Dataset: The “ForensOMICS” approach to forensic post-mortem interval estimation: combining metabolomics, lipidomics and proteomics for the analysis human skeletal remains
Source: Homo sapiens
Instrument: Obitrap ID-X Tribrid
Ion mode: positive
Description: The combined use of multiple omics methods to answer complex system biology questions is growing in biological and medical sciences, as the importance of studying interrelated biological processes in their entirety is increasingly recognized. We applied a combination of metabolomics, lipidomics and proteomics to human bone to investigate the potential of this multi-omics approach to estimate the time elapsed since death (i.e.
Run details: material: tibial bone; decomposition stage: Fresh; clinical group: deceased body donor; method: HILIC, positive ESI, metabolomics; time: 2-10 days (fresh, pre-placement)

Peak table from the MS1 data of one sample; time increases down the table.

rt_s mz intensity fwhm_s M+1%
220 606.3675 8.7e4 12 85
220 256.1745 8.6e4 4 -
220 506.3911 7.8e4 9 -
220 583.0736 7.7e4 16 -
220 197.1277 7.6e4 7 -
220 525.2861 7.5e4 3 -
220 596.7105 7.4e4 4 -
220 111.0548 7.1e4 5 -
220 464.2980 6.7e4 4 -
220 571.8527 6.6e4 4 -
220 281.1597 6.5e4 4 -
220 214.1542 6.2e4 4 -
221 453.2087 8.4e4 4 -
221 409.1826 6.4e4 5 -
221 217.1041 6.4e4 6 -
221 480.3435 1.4e5 7 35
221 179.1172 6.5e4 5 -
221 497.2348 6.4e4 5 -
222 307.1366 1.2e5 7 -
222 172.1074 8.2e4 5 -
222 116.0701 3.8e5 6 -
223 252.0946 1.0e5 6 -
224 141.0653 2.8e5 5 -
224 285.1546 1.1e5 7 -
224 286.1387 8.6e4 8 -
224 123.0912 7.1e4 20 -
224 225.0850 6.2e4 8 -
224 114.1021 2.3e5 5 -
224 522.3537 1.6e5 7 37
224 650.3938 9.2e4 4 -
224 254.1121 8.8e4 11 -
224 244.1283 8.6e4 7 -
224 169.1329 7.1e4 14 -
225 308.1206 1.2e5 5 -
225 128.0701 1.1e5 5 -
225 269.1122 7.3e4 4 -
225 336.1520 6.6e4 14 -
225 310.1369 6.2e4 14 -
225 135.0911 1.9e5 6 -
225 105.0694 9.7e4 4 -
226 672.4071 9.8e4 11 24
226 262.1152 9.7e4 6 -
226 138.0544 7.3e4 5 -
228 623.9521 3.6e5 14 -
228 813.5701 3.2e5 13 93
228 835.5827 2.7e5 5 78
228 687.4294 2.4e5 5 -
228 778.0430 2.3e5 4 -
228 594.4432 2.3e5 14 -
228 860.6635 2.2e5 7 -
228 904.6894 2.2e5 14 -
228 535.8999 2.2e5 15 -
228 608.3831 2.1e5 6 29
228 816.6372 2.0e5 6 -
228 240.1333 1.9e5 9 -
228 772.6113 1.9e5 6 -
228 483.3751 1.8e5 3 -
228 799.5539 1.8e5 8 44
228 578.0764 1.8e5 10 -
228 304.2988 1.7e5 23 -
228 857.5957 1.7e5 6 89
228 256.1282 1.6e5 5 -
228 832.6324 1.6e5 3 -
228 143.0809 1.5e5 5 -
228 582.0344 1.4e5 2 -
228 652.4091 1.4e5 8 44
228 640.5335 1.4e5 3 -
228 643.9052 1.4e5 3 -
228 788.6063 1.3e5 3 -
228 477.3085 1.3e5 3 -
228 920.6841 1.3e5 14 41
228 684.5594 1.3e5 7 51
228 993.7451 1.3e5 2 -
228 949.7187 1.2e5 5 -
228 694.4191 1.2e5 4 -
228 596.5076 1.2e5 8 -
228 621.8923 1.2e5 8 -
228 880.1104 1.1e5 6 80
228 744.5806 1.1e5 7 32
228 964.7110 1.1e5 7 -
228 667.3060 1.0e5 3 -
228 656.5284 1.0e5 3 -
228 508.4554 9.9e4 15 -
228 636.4439 9.8e4 7 -
228 593.0859 9.7e4 7 -
228 552.4815 9.5e4 7 -
228 599.8792 9.4e4 7 -
228 577.8664 9.4e4 3 -
228 583.4078 9.3e4 4 -
228 227.1018 9.3e4 8 -
228 923.6345 9.3e4 7 84
228 716.4331 9.2e4 6 -
228 651.4536 9.2e4 2 -
228 468.3881 8.8e4 4 -
228 279.1053 8.8e4 6 -
228 332.3299 8.6e4 3 -
228 865.5934 8.5e4 6 -
228 945.6480 8.0e4 3 66
228 775.9832 7.8e4 15 -
228 469.3594 7.8e4 19 53
228 113.0704 7.6e4 4 -
228 760.4591 7.6e4 4 -
228 151.0860 7.4e4 5 -
228 578.7453 7.3e4 5 -
228 607.7614 7.3e4 6 -
228 822.5700 7.1e4 3 -
228 614.4811 7.0e4 3 -
228 665.7943 7.0e4 9 90
228 877.6613 6.6e4 15 -
228 556.4394 6.4e4 4 -
228 841.5193 6.2e4 7 -
228 298.1858 6.1e4 6 -
228 665.4166 2.3e5 3 -
228 467.2994 9.7e4 3 -
228 249.0836 7.8e4 9 -
228 533.3386 7.3e4 9 -
228 424.3624 6.7e4 14 -
228 238.1174 6.5e4 7 -
228 187.1070 6.2e4 6 -
229 215.1746 3.4e5 7 -
229 166.0968 2.6e5 5 -
229 522.9989 1.8e5 3 -
229 160.1326 1.6e5 5 -
229 186.1230 9.5e4 5 -
229 315.2242 7.9e4 5 -
229 646.9679 7.5e4 4 -
229 523.6678 7.1e4 5 -
229 195.1121 6.6e4 12 -
229 319.2388 6.4e4 3 -
229 543.3381 6.3e4 3 -
231 315.2631 1.3e5 6 -
231 254.1490 9.8e4 9 -
231 214.1178 7.9e4 9 -
232 142.1221 3.8e5 5 10
232 110.0596 1.6e5 5 -
232 145.1330 1.5e5 6 -
232 236.0998 9.8e4 7 -
232 242.1490 8.8e4 6 -
232 343.1967 6.0e4 13 -
232 287.1703 7.5e4 7 -
232 426.2339 6.4e4 5 -
233 506.2593 1.5e5 6 23
234 244.1283 2.0e5 6 -
234 334.2213 1.3e5 5 -
234 157.0966 1.1e5 6 -
234 182.0805 7.8e4 6 -
234 309.1525 1.5e5 5 -
235 209.0913 3.0e5 5 -
235 125.1068 2.4e5 6 -
235 270.1438 1.2e5 7 -
235 365.1794 6.4e4 5 -
235 226.1178 3.8e5 10 13
235 174.0867 3.5e5 4 -
235 370.2079 3.1e5 10 -
235 146.1170 2.7e5 5 -
235 200.1023 2.6e5 5 -
235 690.4926 1.9e5 9 -
235 457.2395 1.9e5 3 -
235 800.0565 1.7e5 6 -
235 533.7162 1.6e5 6 -
235 296.1210 1.5e5 7 -
235 248.0996 1.4e5 4 -
235 353.1810 1.4e5 10 -
235 242.1126 1.4e5 31 -
235 901.6217 1.4e5 2 -
235 196.1050 1.3e5 4 -
235 182.0917 1.3e5 6 -
235 155.0810 1.2e5 6 -
235 753.9706 1.2e5 5 -
235 203.0396 1.1e5 11 -
235 411.2229 1.1e5 13 -
235 321.1534 1.0e5 6 -
235 299.1703 1.0e5 5 -
235 521.3344 1.0e5 4 -
235 393.2090 9.4e4 6 -
235 138.1021 9.1e4 4 -
235 433.2049 8.8e4 6 -
235 534.3858 8.3e4 6 -
235 477.2422 8.2e4 4 -
235 524.7068 8.0e4 5 -
235 252.1333 7.8e4 6 -
235 254.1112 7.3e4 6 -
235 245.0945 7.1e4 4 -
235 804.4862 6.9e4 6 -
235 343.1369 6.9e4 5 -
235 402.2452 6.9e4 6 -
235 437.2349 6.7e4 20 -
235 797.9964 6.6e4 16 -
235 259.1392 6.4e4 7 -
235 352.1971 6.3e4 8 -
235 596.3534 6.1e4 5 -
236 251.0993 3.9e5 7 -
236 183.0757 2.3e5 5 -
236 185.0914 1.0e5 9 -
236 356.1918 8.7e4 6 -
236 555.3117 8.1e4 5 -
236 328.1686 8.1e4 6 -
236 238.0580 6.4e4 5 -
236 418.2053 1.3e5 6 -
236 298.1750 6.5e4 5 -
238 528.1242 2.5e5 4 -
238 114.0545 2.4e5 5 -
238 396.2232 2.4e5 5 19
238 361.1086 2.4e5 7 19
238 344.1920 2.4e5 6 -
238 378.1762 1.9e5 6 -
238 320.1205 1.8e5 6 -
238 201.1590 1.7e5 5 -
238 298.1386 1.7e5 6 -
238 300.1906 1.7e5 4 -
238 436.2156 1.6e5 6 -
238 418.1689 1.3e5 6 -
238 337.1474 1.2e5 7 -
238 138.0656 1.1e5 4 -
238 429.2444 1.1e5 6 -
238 341.1809 9.5e4 6 -
238 426.1973 9.0e4 6 -
238 369.2127 8.5e4 6 -
238 126.1020 7.9e4 6 -
238 307.0421 7.9e4 4 -
238 264.0946 7.7e4 8 -
238 343.1604 7.7e4 5 -
238 191.9709 7.4e4 6 -
238 373.0644 7.4e4 3 -
238 407.1893 7.2e4 8 -
238 137.0704 6.9e4 4 -
238 554.3915 6.8e4 5 -
238 361.1476 6.5e4 12 -
238 187.1069 6.2e4 5 -
238 199.1433 6.2e4 5 -
238 455.2604 6.2e4 9 -
238 317.1444 1.9e5 5 -
239 144.9816 3.2e5 113 -
239 185.1390 3.2e5 3 -
239 228.1334 3.1e5 5 -
239 173.4607 2.3e5 3 -
239 250.1154 1.9e5 5 -
239 140.0523 1.7e5 5 -
239 121.0391 1.7e5 4 -
239 550.1061 1.3e5 5 30
239 280.1260 1.3e5 6 -
239 529.2964 1.0e5 4 -
239 365.1427 1.0e5 6 -
239 304.0341 8.7e4 6 -
239 363.1633 8.6e4 6 -
239 339.1265 8.5e4 5 -
239 370.0564 7.9e4 5 -
239 482.2598 7.3e4 12 -
239 199.1070 7.2e4 10 -
239 438.2339 7.0e4 5 -
239 451.2271 6.4e4 5 -
239 266.1102 3.7e5 5 9
239 210.0842 1.5e5 4 -
239 198.1229 1.2e5 4 -
239 127.0861 1.1e5 4 -
239 211.1069 9.6e4 8 -
239 295.1367 7.7e4 5 -
239 160.0729 7.3e4 3 -
239 384.2235 7.2e4 4 -
239 211.0682 7.2e4 5 -
239 170.0918 6.9e4 5 -
239 210.1230 6.4e4 9 -
239 349.1476 6.4e4 5 -
239 312.1542 6.4e4 5 -
240 546.3510 7.2e4 5 -
241 131.0809 1.8e5 6 -
241 382.2078 1.2e5 5 -
241 404.1897 6.6e4 6 -
241 359.1915 6.6e4 6 -
242 103.0991 1.7e5 4 -
243 280.0893 1.7e5 5 -
243 282.1185 1.4e5 5 -
243 173.4626 1.4e5 5 -
243 258.1074 1.2e5 3 -
243 120.0802 1.5e5 3 -
243 583.0738 1.4e5 7 -
243 822.0688 1.3e5 7 -
243 452.3934 8.8e4 10 -
243 534.3857 8.7e4 11 -
243 511.3257 8.6e4 5 -
243 598.0832 8.0e4 3 -
244 245.1122 2.3e5 5 -
244 158.0241 1.8e5 5 -
245 141.1129 3.1e5 6 -
245 593.0868 1.1e5 3 -
245 332.1262 6.3e4 7 -
246 161.1140 1.4e5 5 -
247 118.0857 3.2e5 4 -
247 160.1176 2.1e5 4 -
247 144.1126 1.7e5 3 -
247 160.0846 1.7e5 5 -
247 160.6799 1.6e5 5 -
247 159.5380 1.4e5 4 -
247 160.1198 1.4e5 3 -
247 544.3366 6.1e4 11 -
248 563.4012 2.2e5 5 -
248 602.4405 1.5e5 11 -
248 112.0864 1.5e5 9 -
248 493.6487 1.4e5 8 -
248 684.5595 1.4e5 4 -
248 555.3512 1.4e5 4 -
248 549.0609 1.3e5 3 -
248 534.0505 1.2e5 25 -
248 861.6670 1.1e5 10 -
248 552.6848 9.0e4 7 -
248 160.0932 8.2e4 5 -
248 800.5577 8.2e4 6 -
248 539.7168 7.8e4 8 -
248 305.1559 7.7e4 7 -
248 327.3803 7.4e4 5 -
248 349.1824 7.2e4 9 -
248 773.6161 6.7e4 5 -
248 651.4539 6.6e4 6 -
248 170.0917 1.3e5 7 -
248 384.2238 1.0e5 6 -
248 740.4614 7.6e4 23 -
248 346.1388 6.7e4 8 -
249 479.3079 1.1e5 8 -
249 539.0475 1.1e5 11 -
249 363.1647 1.0e5 9 -
249 510.3535 8.2e4 6 -
249 252.1333 7.9e4 6 -
249 597.7488 7.0e4 21 -
249 524.7066 6.9e4 18 -
249 923.6354 6.5e4 8 -
250 282.1437 6.8e4 16 -
250 125.0704 6.2e4 8 -
251 322.1361 1.5e5 13 -
251 424.2182 1.2e5 7 -
251 578.4118 9.0e4 9 -
251 428.2490 8.9e4 7 -
251 311.1701 8.2e4 7 -
251 153.0653 7.6e4 7 -
251 535.8999 2.2e5 21 -
251 550.4172 2.0e5 3 -
251 621.3909 1.9e5 6 -
251 300.1542 1.8e5 14 -
251 249.1587 1.7e5 6 -
251 599.3778 1.7e5 7 -
251 385.2075 1.6e5 7 -
251 328.1965 1.4e5 6 -
251 441.2446 1.4e5 6 25
251 172.0396 1.2e5 5 -
251 279.1558 1.2e5 5 -
251 660.9838 1.2e5 12 -
251 821.5673 1.2e5 10 -
251 905.6928 1.2e5 20 -
251 493.9832 1.1e5 13 -
251 901.6226 1.0e5 5 33
251 797.9964 8.6e4 12 -
251 721.5045 7.0e4 12 -
251 129.0653 6.2e4 6 -
251 636.4443 6.2e4 7 -
251 833.6359 6.1e4 47 -
252 154.0969 3.2e5 5 -
252 143.0809 3.1e5 5 -
252 150.0577 2.4e5 5 -
252 135.0911 1.2e5 5 -
252 192.1375 8.6e4 17 -
252 463.2266 7.5e4 8 -
252 155.1173 7.1e4 14 -
252 385.1477 7.1e4 8 -
253 275.1015 1.8e5 5 -
253 621.7676 1.1e5 3 -
253 594.9447 9.4e4 9 -
253 202.1066 7.6e4 14 -
253 885.5457 7.4e4 2 -
253 415.1692 6.9e4 5 -
253 313.1494 6.5e4 12 -
253 625.7266 6.2e4 22 -
253 450.2313 6.0e4 9 -
253 158.1282 1.3e5 5 -
254 160.1326 1.7e5 5 -
254 669.3219 1.7e5 5 40
254 247.1068 1.2e5 6 -
254 139.0472 1.1e5 5 -
254 744.5808 1.1e5 11 -
254 729.5890 6.8e4 5 -
254 965.7139 6.4e4 24 -
254 489.2418 1.6e5 7 31
254 467.2599 1.0e5 7 -
255 203.1382 2.8e5 5 -
255 351.1630 2.3e5 7 23
255 156.0761 2.2e5 6 -
255 508.3238 1.7e5 18 -
255 378.1742 1.6e5 5 -
255 110.0595 1.3e5 6 -
255 240.0946 1.0e5 11 -
255 337.1472 9.9e4 6 -
255 329.1807 8.9e4 8 -
255 212.0424 8.9e4 6 -
255 141.1016 8.7e4 7 -
255 356.1919 8.6e4 10 -
255 152.0812 8.1e4 5 -
255 325.1476 7.0e4 9 -
255 156.1125 6.8e4 7 -
255 626.0606 6.5e4 5 -
255 488.2105 6.0e4 3 -
255 312.1542 1.5e5 7 -
256 365.1792 1.1e5 5 -
